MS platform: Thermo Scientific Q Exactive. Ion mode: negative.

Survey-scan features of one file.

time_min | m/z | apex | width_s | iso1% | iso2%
13.79 | 155.064 | 4.1e4 | 11 | - | -
13.80 | 83.049 | 4.3e4 | 13 | - | -
13.83 | 77.015 | 3.3e4 | 4 | - | -
13.85 | 96.939 | 4.5e4 | 25 | - | -
13.85 | 154.940 | 4.1e4 | 25 | - | -
13.87 | 105.955 | 3.3e4 | 25 | - | -
13.94 | 140.963 | 1.0e5 | 5 | - | -
13.96 | 141.070 | 1.4e5 | 7 | - | -
13.96 | 156.999 | 1.3e5 | 55 | - | -
13.99 | 116.035 | 2.7e5 | 2 | - | -
13.99 | 117.056 | 2.7e5 | 2 | - | -
13.99 | 140.964 | 1.7e5 | 11 | - | -
13.99 | 130.051 | 1.5e5 | 2 | - | -
13.99 | 112.041 | 1.3e5 | 4 | - | -
13.99 | 124.052 | 1.2e5 | 2 | - | -
13.99 | 92.034 | 1.1e5 | 2 | - | -
13.99 | 144.067 | 1.1e5 | 2 | - | -
13.99 | 90.028 | 9.2e4 | 2 | - | -
13.99 | 158.082 | 8.9e4 | 2 | - | -
13.99 | 118.051 | 8.2e4 | 3 | - | -
13.99 | 100.004 | 7.8e4 | 2 | - | -
13.99 | 127.015 | 5.9e4 | 3 | - | -
13.99 | 83.001 | 5.8e4 | 8 | - | -
13.99 | 72.993 | 5.7e4 | 2 | - | -
13.99 | 172.098 | 5.2e4 | 4 | - | -
13.99 | 88.998 | 4.3e4 | 2 | - | -
13.99 | 112.999 | 3.3e4 | 3 | - | -
14.01 | 156.999 | 1.3e5 | 22 | - | -
14.01 | 83.001 | 3.4e4 | 10 | - | -
14.03 | 155.064 | 4.1e4 | 18 | - | -
14.04 | 140.963 | 1.3e5 | 7 | - | -
14.10 | 158.082 | 6.0e4 | 3 | - | -
14.10 | 172.098 | 3.3e4 | 3 | - | -
14.14 | 105.955 | 3.3e4 | 42 | - | -
14.17 | 141.071 | 1.5e5 | 14 | - | -
14.26 | 83.049 | 3.6e4 | 33 | - | -
14.27 | 141.071 | 1.6e5 | 8 | - | -
14.33 | 140.964 | 1.3e5 | 8 | - | -
14.35 | 98.025 | 3.3e5 | 3 | - | -
14.35 | 111.020 | 3.0e5 | 3 | - | -
14.35 | 116.035 | 1.8e5 | 3 | - | -
14.35 | 130.051 | 9.6e4 | 3 | - | -
14.35 | 92.035 | 9.0e4 | 3 | - | -
14.35 | 124.052 | 8.0e4 | 4 | - | -
14.35 | 144.067 | 6.8e4 | 3 | - | -
14.35 | 158.082 | 6.2e4 | 3 | - | -
14.35 | 116.973 | 4.2e4 | 4 | - | -
14.35 | 172.098 | 3.9e4 | 4 | - | -
14.35 | 127.015 | 3.7e4 | 3 | - | -
14.35 | 89.051 | 3.1e4 | 4 | - | -
14.40 | 140.963 | 1.5e5 | 12 | - | -
14.40 | 154.940 | 4.2e4 | 17 | - | -
14.40 | 96.939 | 4.0e4 | 21 | - | -
14.52 | 140.963 | 1.5e5 | 9 | - | -
14.53 | 176.984 | 3.5e4 | 157 | - | -
14.61 | 156.999 | 1.3e5 | 58 | - | -
14.67 | 140.963 | 1.5e5 | 3 | - | -
14.70 | 179.038 | 2.5e5 | 109 | - | -
14.71 | 140.964 | 1.3e5 | 4 | - | -
14.76 | 204.971 | 6.1e4 | 130 | - | -
14.79 | 140.963 | 1.5e5 | 15 | - | -
14.79 | 141.070 | 1.3e5 | 6 | - | -
14.80 | 141.071 | 1.5e5 | 8 | - | -
14.82 | 105.955 | 3.5e4 | 16 | - | -
14.88 | 140.963 | 1.1e5 | 11 | - | -
14.90 | 83.001 | 3.3e4 | 8 | - | -
14.90 | 115.004 | 3.1e4 | 54 | - | -
14.92 | 154.941 | 3.9e4 | 15 | - | -
15.01 | 198.954 | 7.4e4 | 177 | - | -
15.02 | 140.963 | 1.4e5 | 7 | - | -
15.02 | 280.957 | 4.1e4 | 129 | - | -
15.12 | 340.924 | 3.0e4 | 121 | - | -
15.14 | 83.001 | 2.9e4 | 12 | - | -
15.16 | 141.071 | 1.4e5 | 8 | - | -
15.30 | 155.064 | 3.7e4 | 10 | - | -
15.33 | 156.999 | 1.2e5 | 2 | - | -
15.37 | 156.999 | 1.2e5 | 2 | - | -
15.37 | 105.955 | 4.5e4 | 32 | - | -
15.37 | 226.801 | 4.1e4 | 10 | - | -
15.37 | 217.108 | 3.4e4 | 84 | - | -
15.38 | 142.996 | 3.1e4 | 143 | - | -
15.40 | 127.897 | 2.1e5 | 22 | - | -
15.40 | 140.963 | 1.7e5 | 13 | - | -
15.40 | 134.865 | 9.9e4 | 11 | - | -
15.40 | 224.803 | 7.5e4 | 13 | - | -
15.40 | 154.940 | 5.5e4 | 35 | - | -
15.40 | 166.994 | 5.1e4 | 107 | - | -
15.41 | 174.955 | 3.5e4 | 109 | - | -
15.42 | 205.072 | 5.6e4 | 23 | - | -
15.43 | 132.868 | 1.7e5 | 12 | - | -
15.43 | 134.866 | 7.1e4 | 11 | - | -
15.43 | 136.863 | 4.5e4 | 12 | - | -
15.43 | 189.041 | 3.4e4 | 148 | - | -
15.44 | 140.964 | 1.7e5 | 4 | - | -
15.44 | 83.049 | 4.2e4 | 3 | - | -
15.44 | 127.015 | 3.9e4 | 6 | - | -
15.44 | 83.001 | 3.9e4 | 55 | - | -
15.44 | 299.006 | 3.8e4 | 16 | - | -
15.44 | 74.988 | 3.2e4 | 5 | - | -
15.44 | 89.051 | 3.2e4 | 7 | - | -
15.47 | 127.997 | 7.2e4 | 9 | - | -
15.47 | 213.015 | 5.9e4 | 341 | - | -
15.47 | 202.026 | 5.1e4 | 22 | - | -
15.48 | 218.006 | 8.2e4 | 32 | 20 | -
15.48 | 220.996 | 3.2e4 | 21 | - | -
15.49 | 196.994 | 5.6e4 | 53 | - | -
15.49 | 227.015 | 3.0e4 | 71 | - | -
15.50 | 174.992 | 1.9e5 | 23 | - | -
15.50 | 217.836 | 5.8e4 | 18 | - | -
15.50 | 173.957 | 4.9e4 | 92 | - | -
15.50 | 132.982 | 3.5e4 | 23 | - | -
15.50 | 314.946 | 3.1e4 | 20 | - | -
15.51 | 154.947 | 2.2e5 | 87 | - | -
15.52 | 74.024 | 2.8e5 | 10 | - | -
15.52 | 135.045 | 1.3e5 | 569 | - | -
15.52 | 108.046 | 9.4e4 | 10 | - | -
15.52 | 297.243 | 8.5e4 | 6 | - | -
15.52 | 87.020 | 7.2e4 | 9 | - | -
15.52 | 121.073 | 3.6e4 | 15 | - | -
15.52 | 321.156 | 3.5e4 | 9 | - | -
15.52 | 143.046 | 3.0e4 | 5 | - | -
15.53 | 184.098 | 2.3e5 | 8 | 9 | -
15.53 | 94.030 | 1.6e5 | 8 | - | -
15.53 | 102.056 | 1.5e5 | 21 | - | -
15.53 | 293.176 | 1.4e5 | 10 | 16 | -
15.53 | 99.047 | 1.2e5 | 3 | - | -
15.53 | 129.077 | 1.2e5 | 3 | - | -
15.53 | 164.072 | 1.0e5 | 10 | - | -
15.53 | 97.041 | 8.0e4 | 7 | - | -
15.53 | 122.061 | 7.0e4 | 9 | - | -
15.53 | 95.050 | 5.7e4 | 5 | - | -
15.53 | 115.004 | 5.5e4 | 23 | - | -
15.53 | 291.145 | 5.4e4 | 7 | - | -
15.53 | 241.108 | 5.4e4 | 9 | - | -
15.53 | 111.057 | 5.1e4 | 7 | - | -
15.53 | 165.067 | 5.1e4 | 6 | - | -
15.53 | 303.145 | 4.8e4 | 8 | - | -
15.53 | 121.072 | 4.1e4 | 18 | - | -
15.53 | 112.051 | 3.8e4 | 7 | - | -
15.53 | 138.056 | 3.7e4 | 9 | - | -
15.53 | 94.992 | 3.6e4 | 7 | - | -
15.53 | 153.067 | 3.5e4 | 10 | - | -
15.53 | 225.113 | 3.3e4 | 10 | - | -
15.53 | 157.108 | 3.1e4 | 7 | - | -
15.54 | 215.838 | 1.6e5 | 18 | - | -
15.54 | 505.988 | 3.2e4 | 15 | - | -
15.55 | 96.976 | 1.7e5 | 13 | - | -
15.55 | 143.916 | 1.2e5 | 7 | - | -
15.55 | 298.932 | 6.5e4 | 15 | - | -
15.55 | 120.987 | 3.3e4 | 38 | - | -
15.55 | 175.025 | 3.2e4 | 139 | - | -
15.56 | 97.000 | 1.7e5 | 4 | - | -
15.56 | 88.040 | 1.2e5 | 9 | - | -
15.56 | 163.025 | 9.2e4 | 13 | - | -
15.56 | 98.972 | 8.3e4 | 6 | - | -
15.56 | 177.040 | 8.0e4 | 15 | - | -
15.56 | 205.035 | 5.7e4 | 15 | - | -
15.56 | 254.959 | 4.6e4 | 9 | - | -
15.56 | 115.051 | 3.8e4 | 9 | - | -
15.56 | 257.139 | 3.4e4 | 5 | - | -
15.57 | 128.035 | 3.1e5 | 10 | - | -
15.57 | 130.051 | 2.9e5 | 2 | - | -
15.57 | 109.041 | 2.8e5 | 9 | - | -
15.57 | 124.052 | 2.8e5 | 2 | 15 | -
15.57 | 155.071 | 2.6e5 | 10 | - | -
15.57 | 95.025 | 2.6e5 | 5 | - | -
15.57 | 131.071 | 2.4e5 | 2 | - | -
15.57 | 134.895 | 2.4e5 | 5 | - | -
15.57 | 92.034 | 2.2e5 | 2 | - | -
15.57 | 158.082 | 2.2e5 | 2 | - | -
15.57 | 144.067 | 2.1e5 | 3 | - | -
15.57 | 113.061 | 2.1e5 | 5 | - | -
15.57 | 112.041 | 2.1e5 | 2 | - | -
15.57 | 126.056 | 2.0e5 | 10 | - | -
15.57 | 92.975 | 2.0e5 | 2 | - | -
15.57 | 171.066 | 1.9e5 | 2 | - | -
15.57 | 82.041 | 1.9e5 | 9 | - | -
15.57 | 123.057 | 1.9e5 | 9 | - | -
15.57 | 99.045 | 1.6e5 | 5 | - | -
15.57 | 145.087 | 1.5e5 | 2 | - | -
15.57 | 113.025 | 1.5e5 | 5 | - | -
15.57 | 118.051 | 1.5e5 | 2 | - | -
15.57 | 141.071 | 1.4e5 | 15 | - | -
15.57 | 117.929 | 1.3e5 | 7 | - | -
15.57 | 124.040 | 1.3e5 | 5 | - | -
15.57 | 157.051 | 1.3e5 | 5 | - | -
15.57 | 173.082 | 1.2e5 | 5 | - | -
15.57 | 106.041 | 1.2e5 | 6 | - | -
15.57 | 269.212 | 1.1e5 | 5 | - | -
15.57 | 136.040 | 1.1e5 | 9 | - | -
15.57 | 137.036 | 1.1e5 | 12 | - | -
15.57 | 224.166 | 1.1e5 | 2 | - | -
15.57 | 172.098 | 1.0e5 | 2 | - | -
15.57 | 213.150 | 1.0e5 | 3 | - | -
15.57 | 153.017 | 9.7e4 | 2 | - | -
15.57 | 72.993 | 9.7e4 | 3 | - | -
15.57 | 150.056 | 9.7e4 | 9 | - | -
15.57 | 122.025 | 9.6e4 | 2 | - | -
15.57 | 144.045 | 9.5e4 | 5 | - | -
15.57 | 352.213 | 9.4e4 | 2 | - | -
